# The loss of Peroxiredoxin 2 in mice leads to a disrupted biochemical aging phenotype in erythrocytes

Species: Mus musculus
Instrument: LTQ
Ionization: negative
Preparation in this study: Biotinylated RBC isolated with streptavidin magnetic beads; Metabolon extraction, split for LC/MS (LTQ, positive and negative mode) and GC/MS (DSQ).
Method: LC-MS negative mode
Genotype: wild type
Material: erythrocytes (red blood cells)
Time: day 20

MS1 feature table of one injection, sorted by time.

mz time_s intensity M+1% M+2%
412.5 233 1.3e3 - -
439.6 233 1.2e3 - -
522.7 233 9.3e2 - -
341.1 233 1.7e3 - -
350.9 233 1.3e3 - -
415.0 233 1.3e3 - -
335.6 233 9.4e2 - -
394.9 233 9.4e2 - -
434.0 234 1.3e3 - -
338.1 234 9.8e2 - -
228.2 234 4.0e3 - -
286.3 234 1.1e3 - -
242.7 235 3.5e3 - -
313.2 235 3.1e3 - -
272.7 235 2.2e3 - -
524.1 235 1.7e3 - -
174.2 235 1.3e3 - -
309.1 235 1.3e3 - -
502.1 235 1.2e3 - -
345.3 235 1.2e3 - -
562.1 235 1.1e3 - -
448.6 235 9.8e2 - -
308.3 235 1.1e3 - -
608.5 235 1.0e3 - -
476.0 235 9.9e2 - -
462.7 235 9.7e2 - -
379.0 235 9.5e2 - -
392.4 235 1.0e3 - -
426.4 235 1.0e3 - -
373.4 236 1.3e3 - -
300.8 236 1.7e3 - -
273.1 236 1.2e3 - -
463.8 236 1.2e3 - -
411.7 236 1.2e3 - -
416.5 236 1.1e3 - -
310.4 236 9.6e2 - -
396.1 237 1.2e3 - -
365.4 237 1.1e3 - -
436.8 237 9.5e2 - -
295.3 237 1.5e3 - -
500.6 237 1.1e3 - -
573.5 237 1.0e3 - -
202.2 238 3.5e3 - -
266.5 238 1.4e3 - -
342.5 238 1.3e3 - -
456.8 238 1.0e3 - -
251.8 238 9.9e2 - -
434.6 238 1.8e3 - -
192.2 238 1.1e3 - -
398.8 238 9.5e2 - -
339.4 238 9.4e2 - -
242.2 239 9.8e3 - -
501.5 239 1.3e3 - -
302.6 239 1.3e3 - -
443.6 239 1.2e3 - -
329.5 239 1.2e3 - -
348.6 239 1.1e3 - -
455.7 239 1.1e3 - -
298.3 239 2.2e3 - -
303.3 239 1.3e3 - -
142.2 239 1.2e3 - -
252.6 239 1.1e3 - -
460.6 239 1.0e3 - -
267.0 240 1.8e3 - -
341.2 240 1.7e3 - -
456.4 240 1.3e3 - -
520.6 240 1.0e3 - -
631.2 240 9.8e2 - -
381.9 240 1.3e3 - -
424.8 240 1.2e3 - -
426.7 240 1.0e3 - -
454.6 240 9.5e2 - -
417.9 240 2.1e3 - -
353.2 240 1.1e3 - -
612.6 240 1.1e3 - -
376.5 240 9.7e2 - -
560.7 240 9.6e2 - -
322.7 240 9.5e2 - -
538.4 240 9.5e2 - -
338.7 241 1.3e3 - -
370.5 241 1.3e3 - -
345.0 241 1.3e3 - -
324.9 241 1.1e3 - -
415.9 241 1.1e3 - -
451.2 241 9.9e2 - -
366.5 241 9.5e2 - -
224.2 241 9.4e2 - -
259.3 241 3.1e3 24 -
418.8 241 1.8e3 - -
395.1 241 1.3e3 - -
500.1 241 1.2e3 - -
259.1 242 2.3e3 - -
477.9 242 1.8e3 49 -
244.1 242 1.6e3 - -
398.4 242 1.3e3 - -
429.2 242 1.0e3 - -
313.2 242 9.5e3 - -
286.3 242 1.6e3 - -
215.2 243 5.2e3 - -
348.6 243 1.3e3 - -
327.4 243 1.1e3 - -
488.7 243 1.1e3 - -
335.7 243 9.7e2 - -
312.5 243 5.6e3 - -
270.4 243 2.5e3 - -
252.1 243 1.9e3 - -
326.5 243 1.9e3 - -
519.9 243 1.8e3 - -
593.5 243 1.8e3 - -
513.9 243 1.6e3 - -
544.6 243 1.5e3 - -
459.0 243 1.5e3 - -
309.2 243 1.4e3 - -
376.2 243 1.2e3 - -
374.3 243 1.2e3 - -
661.4 243 1.2e3 - -
734.1 243 1.2e3 - -
494.7 243 1.2e3 - -
110.1 243 1.2e3 - -
676.9 243 1.1e3 - -
314.9 244 9.9e3 - -
218.0 244 4.6e3 - -
524.4 244 3.6e3 - -
332.5 244 2.7e3 - -
293.3 244 2.4e3 - -
257.3 244 2.4e3 - -
329.2 244 1.9e3 - -
476.5 244 1.5e3 - -
480.1 244 1.5e3 - -
408.8 244 1.5e3 - -
565.2 244 1.4e3 - -
192.1 244 1.4e3 - -
445.6 244 1.3e3 - -
431.7 244 1.2e3 - -
384.7 244 1.1e3 - -
236.2 244 9.9e2 - -
512.5 244 9.6e2 - -
219.9 244 1.2e4 19 12
587.8 244 1.1e4 35 19
203.0 244 6.9e3 - -
316.0 244 5.7e3 - -
418.4 244 4.0e3 - -
502.5 244 2.7e3 47 -
311.3 244 2.5e3 - -
191.2 244 2.5e3 - -
434.7 244 2.5e3 - -
526.3 244 2.0e3 - -
294.1 244 1.9e3 - -
325.1 244 1.7e3 - -
193.2 244 1.7e3 - -
678.6 244 1.5e3 - -
238.0 244 1.4e3 - -
575.3 244 1.4e3 - -
404.6 244 1.2e3 - -
579.1 244 1.2e3 - -
577.3 244 1.2e3 - -
331.5 244 1.1e3 - -
853.5 244 1.1e3 - -
622.4 244 1.1e3 - -
604.9 244 1.1e3 - -
437.2 244 9.4e2 - -
155.3 244 6.4e3 - -
176.2 244 2.5e3 - -
270.1 244 2.1e3 - -
217.2 244 2.1e3 - -
264.4 244 2.0e3 - -
275.0 244 2.0e3 - -
366.8 244 1.8e3 - -
634.0 244 1.6e3 - -
596.3 244 1.6e3 22 -
246.4 244 1.5e3 - -
445.0 244 1.4e3 - -
468.7 244 1.4e3 - -
586.3 244 1.4e3 - -
624.8 244 1.2e3 - -
708.9 244 1.2e3 - -
799.3 244 1.2e3 - -
439.3 244 1.2e3 - -
505.7 244 1.1e3 - -
234.1 244 1.0e3 - -
412.5 244 1.0e3 - -
482.1 244 1.0e3 - -
407.9 245 1.8e3 - -
301.1 245 1.7e3 - -
280.2 245 1.6e3 - -
396.5 245 1.5e3 - -
456.6 245 1.5e3 - -
413.5 245 1.4e3 - -
442.9 245 1.4e3 - -
492.5 245 1.1e3 - -
760.2 245 1.1e3 - -
666.6 245 1.0e3 - -
271.1 245 3.0e3 - -
261.2 245 2.7e3 - -
333.4 245 2.2e3 - -
417.4 245 2.0e3 - -
128.2 245 1.8e3 - -
534.5 245 1.4e3 - -
540.4 245 1.3e3 - -
375.0 245 1.2e3 - -
447.4 245 1.2e3 - -
344.3 245 1.1e3 - -
347.2 245 1.0e3 - -
522.1 245 1.0e3 - -
262.1 245 9.6e2 - -
312.6 246 5.9e3 - -
604.1 246 3.5e3 - -
268.2 246 2.0e3 - -
416.9 246 1.8e3 - -
323.5 246 1.3e3 - -
630.5 246 1.1e3 - -
371.0 246 1.1e3 - -
228.3 246 3.7e3 - -
532.9 246 1.8e3 - -
265.2 246 1.3e3 - -
501.5 246 1.2e3 - -
479.5 246 1.1e3 - -
441.5 246 1.0e3 - -
570.6 246 9.6e2 - -
587.9 247 7.0e3 - -
188.1 247 1.7e3 - -
327.0 247 1.6e3 - -
664.4 247 1.3e3 61 -
703.4 247 1.1e3 - -
376.3 247 1.0e3 - -
170.3 247 2.1e3 - -
609.8 247 1.2e3 - -
551.4 247 1.0e3 - -
348.4 247 1.3e3 - -
605.4 247 1.3e3 - -
474.6 247 1.3e3 - -
216.3 247 1.2e3 - -
302.4 247 1.0e3 - -
308.4 247 1.0e3 - -
585.6 247 9.5e2 - -
263.1 247 9.3e2 - -
364.2 248 2.6e3 - -
365.0 248 1.8e3 34 -
597.4 248 1.2e3 - -
693.4 248 1.1e3 - -
340.1 248 1.1e3 - -
438.3 248 9.8e2 - -
343.9 248 1.7e3 - -
552.9 248 1.2e3 - -
522.8 249 1.2e3 - -
341.0 249 1.2e3 - -
342.1 249 1.1e3 - -
455.3 249 1.1e3 - -
436.0 249 9.5e2 - -
355.6 249 1.4e3 - -
414.7 249 1.2e3 - -
409.7 249 1.2e3 - -
471.1 249 1.1e3 - -
314.6 250 3.1e3 - -
243.2 250 2.2e3 - -
343.1 250 1.9e3 - -
489.8 250 1.5e3 - -
425.5 250 1.4e3 - -
395.8 250 1.2e3 - -
294.0 250 1.1e3 - -
290.6 250 1.1e3 - -
470.0 250 9.6e2 - -
250.2 250 2.1e3 - -
484.8 250 1.4e3 - -
448.4 250 1.3e3 - -
338.5 250 1.2e3 - -
289.0 250 1.0e3 - -
313.0 251 8.8e3 25 23
162.1 251 3.6e3 - -
242.5 251 3.1e3 - -
434.4 251 1.5e3 - -
303.2 251 1.1e3 - -
246.9 251 1.6e3 - -
266.2 251 1.3e3 - -
327.5 251 1.1e3 - -
432.1 251 1.0e3 - -
264.4 252 1.9e3 - -
623.4 252 1.5e3 39 -
376.7 252 1.3e3 - -
433.4 252 1.1e3 - -
251.7 252 1.0e3 - -
472.1 252 1.0e3 - -
503.3 252 1.7e3 - -
329.5 252 1.2e3 - -
358.9 252 1.2e3 - -
673.3 252 1.2e3 - -
565.0 252 1.1e3 - -
500.6 252 1.1e3 - -
432.9 252 9.9e2 - -
517.5 252 9.9e2 - -
397.5 252 9.7e2 - -
313.3 252 3.2e3 - -
339.6 252 1.6e3 - -
386.9 252 1.4e3 - -
280.2 252 1.4e3 - -
403.0 252 1.2e3 - -
476.9 252 1.1e3 - -
423.3 252 9.6e2 - -
396.0 253 1.5e3 - -
224.1 253 1.1e3 - -
480.1 253 1.1e3 - -
387.8 253 9.6e2 - -
417.8 253 2.3e3 - -
469.2 253 1.4e3 - -
402.5 253 1.3e3 - -
369.5 253 1.2e3 - -
533.0 253 1.1e3 - -
437.9 253 1.0e3 - -
237.1 254 1.6e3 - -
268.4 254 1.3e3 - -
599.0 254 1.1e3 - -
303.1 254 1.0e3 - -
490.9 254 1.0e3 - -
353.3 254 1.0e3 - -
300.5 254 1.9e3 - -
363.4 254 1.6e3 - -
370.2 254 1.4e3 - -
521.3 254 1.3e3 - -
655.1 254 1.3e3 - -
470.6 254 9.4e2 - -
502.3 255 3.6e3 - -
564.0 255 1.3e3 - -
585.7 255 1.1e3 - -
435.4 255 1.0e3 - -
393.6 255 1.0e3 - -
418.7 255 2.0e3 - -
332.8 255 1.5e3 - -
272.3 255 1.5e3 - -
484.5 255 1.4e3 - -
293.1 255 1.3e3 - -
322.8 255 1.3e3 - -
367.7 255 1.2e3 - -
540.3 255 1.1e3 44 -
298.4 255 1.1e3 - -
344.1 255 1.0e3 - -
524.1 256 1.5e3 - -
325.3 256 1.2e3 - -
453.7 256 9.9e2 - -
280.3 256 1.9e3 - -
378.6 256 1.8e3 20 -
354.6 256 1.2e3 - -
356.1 256 1.0e3 - -
471.3 256 9.6e2 - -
253.2 257 1.2e4 - -
267.1 257 2.1e3 - -
451.2 257 1.2e3 - -
367.1 257 9.9e2 - -
307.1 257 9.6e2 - -
197.1 257 4.8e3 - -
326.7 257 1.9e3 - -
524.4 257 1.9e3 - -
337.0 257 1.3e3 - -
495.1 257 1.0e3 - -
661.1 257 9.5e2 - -
476.4 257 9.4e2 - -
502.2 257 2.6e3 - -
371.2 257 1.8e3 - -
387.4 257 1.6e3 - -
407.8 257 1.5e3 - -
426.2 257 1.2e3 - -
460.6 257 1.2e3 - -
342.8 257 1.1e3 - -
466.0 257 1.1e3 - -
468.8 257 9.7e2 - -
321.5 257 9.7e2 - -
478.3 257 9.3e2 - -
439.8 258 1.4e3 - -
506.9 258 1.3e3 50 -
480.5 258 1.2e3 - -
373.5 258 1.1e3 - -
372.1 258 9.9e2 - -
370.5 258 1.5e3 - -
455.7 258 1.3e3 - -
498.6 258 1.2e3 - -
634.5 258 1.0e3 - -
472.8 259 1.2e3 - -
461.2 259 1.0e3 - -
377.4 259 1.0e3 - -
268.1 259 1.0e3 - -
127.1 259 4.5e3 - -
195.1 259 3.2e3 - -
396.6 259 1.8e3 - -
394.6 259 1.4e3 - -
235.1 259 1.3e3 - -
361.2 259 1.3e3 - -
454.8 259 1.2e3 - -
443.6 259 1.0e3 - -
463.7 259 1.0e3 - -
706.4 259 1.0e3 - -
353.3 259 9.9e2 - -
542.9 259 9.9e2 - -
296.2 259 9.5e2 - -
490.4 259 9.3e2 - -
310.7 260 1.6e3 - -
196.1 260 1.4e3 - -
266.6 260 1.4e3 - -
373.1 260 1.2e3 - -
559.8 260 1.1e3 - -
566.0 260 1.1e3 - -
479.6 260 1.1e3 - -
